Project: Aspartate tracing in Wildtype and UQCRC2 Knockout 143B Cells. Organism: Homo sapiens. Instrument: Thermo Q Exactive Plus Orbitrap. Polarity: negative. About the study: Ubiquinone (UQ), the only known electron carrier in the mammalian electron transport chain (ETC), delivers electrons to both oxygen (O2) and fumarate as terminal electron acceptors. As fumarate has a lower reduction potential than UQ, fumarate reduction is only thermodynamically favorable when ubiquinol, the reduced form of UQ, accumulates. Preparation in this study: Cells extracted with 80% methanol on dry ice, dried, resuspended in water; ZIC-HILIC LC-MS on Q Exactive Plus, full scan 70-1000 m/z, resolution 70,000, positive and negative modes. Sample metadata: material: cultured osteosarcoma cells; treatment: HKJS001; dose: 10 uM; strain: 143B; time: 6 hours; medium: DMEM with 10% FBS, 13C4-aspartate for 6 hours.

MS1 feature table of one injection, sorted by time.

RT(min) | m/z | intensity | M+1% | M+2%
9.11 | 157.128 | 6.0e4 | - | -
9.11 | 140.070 | 5.2e4 | - | -
9.11 | 137.039 | 4.9e4 | - | -
9.11 | 99.924 | 3.9e4 | - | -
9.11 | 170.081 | 3.8e4 | - | -
9.11 | 789.139 | 3.8e4 | - | -
9.11 | 231.955 | 3.6e4 | - | -
9.11 | 233.190 | 3.5e4 | - | -
9.11 | 126.091 | 2.8e4 | - | -
9.11 | 342.969 | 2.8e4 | - | -
9.11 | 136.862 | 2.7e4 | - | -
9.11 | 133.064 | 2.4e4 | - | -
9.11 | 149.059 | 2.4e4 | - | -
9.11 | 461.083 | 2.3e4 | 28 | -
9.11 | 320.987 | 1.6e5 | - | -
9.11 | 291.050 | 4.8e4 | 13 | -
9.11 | 474.146 | 3.5e4 | 27 | -
9.11 | 321.984 | 3.2e4 | - | -
9.11 | 346.055 | 2.3e4 | - | -
9.13 | 98.023 | 2.0e5 | - | -
9.13 | 205.959 | 1.5e5 | - | -
9.13 | 427.025 | 1.2e5 | - | -
9.13 | 325.000 | 9.7e4 | - | -
9.13 | 209.973 | 7.3e4 | - | -
9.13 | 207.955 | 6.6e4 | - | -
9.13 | 322.982 | 6.6e4 | - | -
9.13 | 115.919 | 6.5e4 | - | -
9.13 | 287.037 | 6.4e4 | 20 | 31
9.13 | 247.093 | 6.0e4 | - | -
9.13 | 136.047 | 4.4e4 | - | -
9.13 | 114.935 | 3.7e4 | - | -
9.13 | 343.117 | 3.6e4 | - | -
9.13 | 143.974 | 2.9e4 | - | -
9.13 | 325.998 | 2.8e4 | - | -
9.13 | 261.072 | 2.5e4 | - | -
9.13 | 186.157 | 2.4e4 | - | -
9.13 | 329.014 | 2.4e4 | - | -
9.13 | 113.034 | 2.3e4 | - | -
9.13 | 188.100 | 2.3e4 | - | -
9.13 | 503.999 | 2.3e4 | - | -
9.15 | 259.022 | 1.4e5 | 6 | -
9.15 | 172.009 | 7.8e4 | - | -
9.15 | 211.133 | 4.1e4 | - | -
9.15 | 393.094 | 3.9e4 | - | -
9.15 | 108.020 | 3.9e4 | - | -
9.15 | 137.096 | 3.7e4 | - | -
9.15 | 211.968 | 3.3e4 | - | -
9.15 | 153.054 | 2.6e4 | - | -
9.15 | 197.081 | 2.4e4 | - | -
9.15 | 168.049 | 2.3e4 | - | -
9.16 | 304.060 | 5.4e4 | - | -
9.16 | 326.996 | 3.9e4 | - | -
9.16 | 398.985 | 3.0e4 | - | -
9.18 | 154.011 | 1.5e5 | - | -
9.18 | 158.024 | 5.4e4 | - | -
9.18 | 84.008 | 3.7e4 | - | -
9.18 | 156.102 | 3.7e4 | - | -
9.18 | 144.065 | 3.6e4 | - | -
9.18 | 181.086 | 3.5e4 | - | -
9.18 | 632.267 | 3.4e4 | 50 | -
9.18 | 233.978 | 2.5e4 | - | -
9.18 | 604.130 | 2.7e4 | - | -
9.20 | 192.102 | 3.5e4 | - | -
9.20 | 755.074 | 2.9e4 | - | -
9.21 | 313.044 | 1.0e5 | 12 | -
9.23 | 134.893 | 1.4e5 | - | -
9.23 | 125.899 | 1.0e5 | - | -
9.23 | 192.017 | 8.7e4 | - | -
9.23 | 157.129 | 6.4e4 | - | -
9.23 | 517.112 | 4.7e4 | - | -
9.23 | 365.047 | 3.9e4 | - | -
9.23 | 151.075 | 3.9e4 | - | -
9.23 | 141.054 | 3.3e4 | - | -
9.23 | 133.013 | 3.3e4 | - | -
9.23 | 144.073 | 3.3e4 | - | -
9.23 | 617.058 | 2.6e4 | 52 | -
9.23 | 322.044 | 8.0e4 | - | -
9.23 | 684.051 | 7.9e4 | - | -
9.23 | 618.251 | 2.6e4 | - | -
9.25 | 302.533 | 2.4e5 | - | -
9.25 | 80.964 | 1.0e5 | - | -
9.25 | 273.038 | 8.8e4 | 8 | -
9.25 | 421.064 | 6.7e4 | - | -
9.25 | 133.064 | 3.9e4 | - | -
9.25 | 304.038 | 3.7e4 | - | -
9.25 | 288.005 | 3.2e4 | - | -
9.25 | 839.090 | 3.1e4 | - | -
9.25 | 93.000 | 2.7e4 | - | -
9.25 | 198.112 | 2.5e4 | - | -
9.25 | 494.047 | 3.0e4 | - | -
9.27 | 163.061 | 6.1e4 | - | -
9.27 | 156.065 | 4.4e4 | - | -
9.27 | 120.979 | 3.8e4 | - | -
9.27 | 563.067 | 2.8e4 | - | -
9.27 | 156.138 | 2.7e4 | - | -
9.27 | 112.050 | 2.5e4 | - | -
9.27 | 154.094 | 2.5e4 | - | -
9.28 | 323.028 | 1.4e5 | - | -
9.28 | 606.034 | 9.5e4 | - | -
9.30 | 139.006 | 6.9e4 | - | -
9.30 | 131.089 | 6.6e4 | - | -
9.30 | 303.035 | 5.7e4 | 30 | -
9.30 | 184.097 | 2.9e4 | - | -
9.30 | 460.086 | 2.8e4 | - | -
9.30 | 789.139 | 2.5e4 | - | -
9.30 | 817.111 | 2.4e4 | - | -
9.30 | 616.148 | 3.9e4 | - | -
9.30 | 481.166 | 3.6e4 | - | -
9.32 | 116.927 | 2.5e5 | - | -
9.32 | 628.057 | 2.1e5 | 21 | -
9.32 | 73.028 | 1.7e5 | - | -
9.32 | 132.055 | 1.7e5 | - | -
9.32 | 248.957 | 7.1e4 | - | -
9.32 | 232.010 | 6.7e4 | - | -
9.32 | 380.026 | 6.4e4 | - | -
9.32 | 493.026 | 5.4e4 | 24 | -
9.32 | 495.182 | 4.9e4 | - | -
9.32 | 150.066 | 4.4e4 | - | -
9.32 | 202.071 | 4.4e4 | - | -
9.32 | 231.997 | 3.7e4 | - | -
9.32 | 175.024 | 3.6e4 | - | -
9.32 | 120.044 | 3.2e4 | - | -
9.32 | 346.893 | 2.8e4 | - | -
9.32 | 317.027 | 2.7e4 | - | -
9.32 | 93.030 | 2.6e4 | - | -
9.33 | 440.911 | 3.1e4 | - | -
9.33 | 631.068 | 2.5e4 | - | -
9.33 | 402.008 | 2.5e4 | - | -
9.35 | 116.034 | 4.3e4 | - | -
9.35 | 143.034 | 3.6e4 | - | -
9.35 | 178.883 | 2.6e4 | - | -
9.35 | 416.966 | 2.3e4 | - | -
9.35 | 99.080 | 2.3e4 | - | -
9.35 | 380.944 | 1.7e5 | - | -
9.35 | 644.029 | 4.4e4 | - | -
9.37 | 74.023 | 1.8e5 | - | -
9.37 | 243.098 | 5.7e4 | - | -
9.37 | 149.046 | 5.6e4 | - | -
9.37 | 77.968 | 4.2e4 | - | -
9.37 | 269.916 | 2.8e4 | - | -
9.37 | 360.016 | 2.3e4 | - | -
9.40 | 91.021 | 2.5e5 | - | -
9.40 | 228.957 | 2.2e5 | - | -
9.40 | 167.056 | 1.3e5 | - | -
9.40 | 157.129 | 6.4e4 | - | -
9.40 | 136.890 | 5.4e4 | - | -
9.40 | 137.034 | 4.5e4 | - | -
9.40 | 215.128 | 4.3e4 | - | -
9.40 | 150.039 | 4.2e4 | - | -
9.40 | 142.086 | 4.1e4 | - | -
9.40 | 126.055 | 3.9e4 | - | -
9.40 | 211.169 | 3.5e4 | - | -
9.40 | 164.115 | 3.4e4 | - | -
9.40 | 356.999 | 3.3e4 | - | -
9.40 | 94.992 | 3.1e4 | - | -
9.40 | 133.086 | 3.1e4 | - | -
9.40 | 195.138 | 2.9e4 | - | -
9.40 | 177.091 | 2.7e4 | - | -
9.40 | 258.038 | 1.6e5 | - | -
9.40 | 511.106 | 4.4e4 | - | -
9.40 | 328.980 | 3.5e4 | - | -
9.40 | 444.102 | 2.3e4 | - | -
9.42 | 103.039 | 9.1e4 | - | -
9.42 | 178.959 | 5.8e4 | - | -
9.42 | 402.922 | 4.6e4 | - | -
9.42 | 190.972 | 3.9e4 | - | -
9.42 | 144.065 | 3.3e4 | - | -
9.42 | 197.081 | 3.2e4 | - | -
9.42 | 112.998 | 3.0e4 | - | -
9.42 | 352.056 | 2.5e4 | - | -
9.42 | 324.945 | 2.1e5 | - | -
9.44 | 360.970 | 7.0e4 | - | -
9.44 | 363.098 | 6.3e4 | - | -
9.44 | 445.122 | 6.1e4 | 15 | -
9.44 | 251.003 | 4.4e4 | - | -
9.44 | 108.020 | 3.5e4 | - | -
9.44 | 197.154 | 3.2e4 | - | -
9.44 | 384.912 | 3.0e4 | - | -
9.44 | 165.054 | 2.9e4 | - | -
9.45 | 257.114 | 5.6e4 | - | -
9.45 | 399.009 | 5.6e4 | - | -
9.45 | 380.078 | 4.4e4 | - | -
9.45 | 498.057 | 4.3e4 | 15 | -
9.45 | 221.154 | 2.7e4 | - | -
9.47 | 274.104 | 1.2e5 | - | -
9.47 | 80.964 | 1.1e5 | - | -
9.47 | 203.066 | 7.8e4 | - | -
9.47 | 119.034 | 3.6e4 | - | -
9.47 | 325.944 | 2.7e4 | - | -
9.47 | 134.959 | 2.6e4 | - | -
9.47 | 99.018 | 2.6e4 | - | -
9.47 | 113.034 | 2.5e4 | - | -
9.47 | 164.107 | 2.4e4 | - | -
9.49 | 145.061 | 2.3e5 | - | -
9.49 | 253.050 | 1.6e5 | 12 | -
9.49 | 96.976 | 7.5e4 | - | -
9.49 | 123.080 | 3.1e4 | - | -
9.52 | 233.077 | 1.6e5 | - | -
9.52 | 83.024 | 8.1e4 | - | -
9.52 | 157.115 | 6.0e4 | - | -
